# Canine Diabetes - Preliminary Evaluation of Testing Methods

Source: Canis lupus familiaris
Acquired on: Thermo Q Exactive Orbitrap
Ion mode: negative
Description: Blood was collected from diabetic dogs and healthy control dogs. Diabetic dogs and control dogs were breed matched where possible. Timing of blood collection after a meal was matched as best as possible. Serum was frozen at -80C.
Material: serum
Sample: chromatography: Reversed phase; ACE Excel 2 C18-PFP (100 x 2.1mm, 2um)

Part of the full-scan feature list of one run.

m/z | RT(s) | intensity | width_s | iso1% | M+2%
377.030 | 458 | 8.7e4 | 3 | - | -
134.036 | 458 | 7.5e4 | 86 | - | -
165.019 | 458 | 4.0e5 | 3 | - | -
339.057 | 458 | 3.3e5 | 4 | - | -
284.125 | 458 | 1.5e5 | 2 | - | -
259.119 | 458 | 9.1e4 | 2 | - | -
136.040 | 458 | 7.3e4 | 2 | - | -
312.072 | 458 | 5.3e5 | 2 | 17 | 4
263.038 | 458 | 2.1e5 | 3 | - | -
334.044 | 458 | 1.2e5 | 4 | - | -
210.088 | 458 | 1.0e5 | 2 | - | -
329.029 | 458 | 9.7e4 | 3 | - | -
173.093 | 459 | 4.4e5 | 2 | 7 | -
130.087 | 459 | 3.6e5 | 2 | 6 | -
258.098 | 459 | 1.3e5 | 2 | 10 | -
349.012 | 459 | 1.2e5 | 4 | 20 | -
323.012 | 459 | 1.1e5 | 4 | - | -
202.072 | 459 | 1.1e5 | 4 | - | -
158.061 | 459 | 9.5e4 | 2 | - | -
215.033 | 459 | 7.4e4 | 36 | - | -
97.004 | 459 | 1.6e5 | 4 | - | -
401.028 | 459 | 1.2e5 | 2 | 17 | -
372.093 | 459 | 2.3e5 | 2 | 16 | -
173.082 | 460 | 8.0e4 | 3 | - | -
152.979 | 460 | 2.0e5 | 103 | - | -
269.067 | 460 | 1.4e5 | 2 | 16 | -
172.040 | 461 | 5.4e5 | 2 | 9 | -
190.051 | 461 | 3.3e5 | 3 | 13 | -
245.994 | 461 | 1.8e5 | 2 | 12 | 36
317.993 | 461 | 1.8e5 | 2 | 18 | -
226.028 | 461 | 1.5e5 | 2 | 13 | 36
324.010 | 461 | 1.1e5 | 3 | - | -
216.030 | 461 | 8.6e4 | 3 | - | -
218.946 | 461 | 1.4e5 | 27 | - | -
245.103 | 461 | 8.7e4 | 2 | - | -
223.109 | 461 | 3.0e5 | 2 | 12 | -
259.108 | 462 | 2.3e5 | 2 | 15 | -
198.936 | 462 | 8.5e4 | 53 | - | -
127.040 | 462 | 1.2e5 | 3 | - | -
184.062 | 462 | 1.1e5 | 2 | - | -
138.056 | 463 | 1.9e5 | 2 | - | -
182.046 | 463 | 9.2e4 | 2 | - | -
92.025 | 463 | 1.2e5 | 5 | - | -
89.024 | 463 | 2.3e5 | 39 | - | -
249.088 | 464 | 6.0e5 | 2 | 13 | -
172.098 | 464 | 5.7e5 | 2 | 10 | -
222.080 | 464 | 1.2e5 | 2 | 15 | -
314.068 | 465 | 9.3e4 | 2 | - | -
279.989 | 465 | 1.7e5 | 3 | 11 | -
348.130 | 465 | 1.2e5 | 2 | 21 | -
315.096 | 465 | 9.4e4 | 2 | 19 | -
186.077 | 465 | 8.7e4 | 3 | - | -
313.086 | 466 | 9.9e4 | 2 | 16 | -
146.961 | 467 | 2.3e5 | 35 | - | -
200.986 | 468 | 2.3e5 | 3 | 10 | -
199.059 | 468 | 9.4e4 | 3 | - | -
224.997 | 468 | 7.9e4 | 4 | - | -
235.026 | 468 | 3.2e5 | 3 | 8 | 5
296.996 | 468 | 8.9e4 | 3 | - | -
203.002 | 468 | 2.4e5 | 3 | 8 | -
79.957 | 468 | 8.3e4 | 6 | - | -
231.033 | 469 | 1.0e5 | 2 | - | -
173.093 | 469 | 4.3e5 | 2 | 7 | -
130.087 | 469 | 4.2e5 | 2 | 7 | -
371.098 | 469 | 1.1e5 | 2 | 17 | -
202.072 | 470 | 2.1e5 | 3 | - | -
305.033 | 470 | 4.0e5 | 2 | 13 | 5
203.056 | 470 | 9.2e4 | 2 | - | -
211.061 | 470 | 9.0e4 | 2 | - | -
241.119 | 471 | 8.1e4 | 2 | - | -
181.048 | 471 | 9.2e4 | 2 | - | -
226.070 | 472 | 1.1e5 | 2 | - | -
183.066 | 473 | 1.5e5 | 2 | - | -
313.056 | 473 | 1.4e5 | 2 | 12 | -
310.931 | 473 | 1.1e5 | 27 | - | -
274.033 | 475 | 7.6e4 | 2 | 22 | -
137.024 | 475 | 4.0e5 | 2 | 4 | -
341.087 | 475 | 7.2e4 | 2 | 16 | -
243.171 | 476 | 1.5e5 | 2 | 12 | -
336.052 | 476 | 1.1e5 | 2 | 17 | -
178.051 | 476 | 2.8e5 | 2 | - | -
232.914 | 476 | 9.6e4 | 27 | - | -
127.076 | 476 | 7.8e4 | 2 | - | -
171.066 | 476 | 7.5e4 | 3 | - | -
261.007 | 477 | 2.1e5 | 2 | 12 | -
263.104 | 477 | 5.9e5 | 2 | 16 | 2
248.096 | 478 | 7.8e4 | 3 | 11 | -
160.842 | 478 | 4.8e5 | 24 | - | -
162.023 | 478 | 1.5e5 | 2 | 9 | -
186.056 | 478 | 1.1e5 | 2 | - | -
170.871 | 478 | 8.4e4 | 25 | - | -
245.129 | 478 | 7.2e4 | 2 | - | -
303.081 | 479 | 2.7e5 | 2 | - | -
304.086 | 479 | 1.4e5 | 2 | 11 | -
230.997 | 479 | 1.2e5 | 2 | 8 | -
290.014 | 479 | 1.1e5 | 2 | 12 | -
261.088 | 479 | 4.7e5 | 3 | 14 | -
162.839 | 479 | 4.6e5 | 25 | 3 | -
199.059 | 479 | 3.3e5 | 2 | 7 | -
377.146 | 479 | 1.4e5 | 2 | 18 | -
421.136 | 479 | 1.3e5 | 2 | 20 | -
319.076 | 479 | 1.2e5 | 2 | 21 | -
178.018 | 479 | 9.2e4 | 2 | - | -
261.029 | 479 | 8.3e4 | 2 | - | -
189.030 | 479 | 7.9e4 | 2 | - | -
376.138 | 479 | 7.2e4 | 2 | - | -
303.018 | 480 | 2.1e5 | 3 | 12 | -
92.025 | 480 | 1.4e5 | 12 | - | -
218.997 | 481 | 9.1e4 | 4 | - | -
297.005 | 482 | 1.4e5 | 3 | 13 | -
266.897 | 482 | 1.3e5 | 3 | - | -
273.091 | 482 | 7.2e4 | 2 | - | -
226.087 | 482 | 1.3e5 | 2 | 19 | -
268.895 | 482 | 1.2e5 | 3 | - | -
164.072 | 482 | 1.1e5 | 2 | 11 | -
164.836 | 482 | 1.5e5 | 24 | - | -
308.076 | 483 | 3.0e5 | 2 | 13 | -
130.087 | 483 | 2.9e5 | 2 | 8 | -
302.056 | 483 | 2.1e5 | 2 | 13 | -
230.056 | 483 | 1.8e5 | 2 | 10 | 30
208.074 | 483 | 9.1e4 | 2 | - | -
459.177 | 483 | 1.5e5 | 6 | - | -
241.119 | 483 | 1.2e5 | 2 | 13 | -
304.086 | 484 | 2.6e5 | 2 | 14 | 4
248.960 | 484 | 1.6e5 | 34 | - | -
197.963 | 485 | 7.3e4 | 26 | - | -
98.024 | 485 | 1.1e5 | 10 | - | -
203.083 | 485 | 2.0e5 | 2 | 22 | -
164.957 | 485 | 1.1e5 | 35 | - | -
230.997 | 485 | 1.0e5 | 3 | - | -
273.124 | 485 | 8.9e4 | 2 | 17 | -
243.171 | 485 | 8.2e4 | 2 | - | -
226.070 | 486 | 3.6e5 | 2 | 10 | -
216.041 | 486 | 1.2e5 | 2 | - | -
288.040 | 486 | 7.2e4 | 2 | - | -
167.039 | 486 | 8.9e4 | 3 | - | -
251.059 | 486 | 3.3e5 | 2 | 13 | 31
306.102 | 486 | 2.0e5 | 2 | - | -
286.089 | 486 | 1.1e5 | 2 | 23 | -
361.013 | 486 | 1.0e5 | 2 | 17 | -
259.072 | 486 | 9.2e4 | 2 | 20 | -
187.051 | 486 | 8.2e4 | 2 | - | -
434.191 | 486 | 7.8e4 | 2 | 32 | -
92.928 | 486 | 7.7e4 | 35 | - | -
431.172 | 486 | 4.1e5 | 2 | 30 | -
345.040 | 486 | 3.3e5 | 2 | 17 | -
351.057 | 486 | 2.5e5 | 2 | 17 | -
261.088 | 486 | 2.1e5 | 2 | 24 | -
273.041 | 486 | 1.1e5 | 2 | 13 | 32
515.125 | 486 | 8.9e4 | 2 | 26 | -
171.066 | 487 | 1.3e5 | 2 | - | -
127.077 | 487 | 1.1e5 | 2 | - | -
413.028 | 487 | 9.1e4 | 3 | 24 | -
210.077 | 487 | 7.8e4 | 2 | - | -
240.985 | 487 | 7.3e4 | 4 | - | -
101.061 | 487 | 7.6e4 | 2 | - | -
230.956 | 487 | 7.5e4 | 18 | - | -
290.161 | 487 | 7.3e4 | 2 | 19 | -
104.954 | 488 | 1.8e5 | 36 | - | -
129.976 | 488 | 9.7e4 | 6 | - | -
440.251 | 488 | 1.0e5 | 2 | 21 | -
245.012 | 488 | 9.3e4 | 3 | - | -
197.963 | 488 | 7.8e4 | 6 | - | -
215.092 | 488 | 1.4e5 | 2 | 9 | -
242.997 | 489 | 4.6e5 | 4 | 9 | 4
119.947 | 489 | 9.4e4 | 34 | - | -
102.957 | 489 | 4.8e5 | 36 | 1 | -
135.045 | 489 | 8.7e4 | 3 | - | -
215.002 | 489 | 4.9e5 | 4 | 8 | 4
201.113 | 489 | 1.1e5 | 2 | 10 | -
747.368 | 489 | 1.7e5 | 2 | 40 | 10
328.083 | 490 | 7.2e4 | 2 | 12 | -
170.944 | 490 | 7.6e4 | 33 | - | -
163.044 | 490 | 4.8e5 | 3 | - | -
180.973 | 491 | 4.7e5 | 35 | - | -
745.842 | 491 | 4.1e5 | 2 | 77 | -
230.997 | 491 | 1.0e5 | 3 | 9 | -
756.833 | 491 | 7.7e4 | 2 | 67 | -
185.028 | 491 | 2.5e5 | 3 | 10 | 5
304.914 | 491 | 1.3e5 | 34 | - | -
180.900 | 492 | 9.7e4 | 7 | - | -
92.025 | 492 | 1.3e5 | 16 | - | -
79.957 | 492 | 1.6e5 | 2 | - | -
215.092 | 492 | 9.2e4 | 2 | - | -
258.992 | 493 | 1.3e5 | 3 | - | -
210.994 | 493 | 1.1e5 | 5 | - | -
318.028 | 493 | 1.1e5 | 2 | - | -
292.027 | 493 | 9.0e4 | 3 | - | -
133.968 | 493 | 5.7e5 | 104 | - | -
308.073 | 493 | 2.9e5 | 2 | - | -
370.043 | 493 | 1.7e5 | 3 | - | -
457.208 | 493 | 1.3e5 | 2 | 26 | -
230.056 | 494 | 6.0e5 | 2 | - | -
297.970 | 494 | 5.7e5 | 2 | 12 | 58
88.004 | 494 | 2.2e5 | 18 | - | -
426.120 | 494 | 2.1e5 | 2 | 25 | -
232.053 | 494 | 1.9e5 | 2 | - | -
429.155 | 494 | 1.7e5 | 2 | 14 | -
270.075 | 494 | 1.3e5 | 2 | - | -
172.334 | 494 | 1.2e5 | 2 | - | -
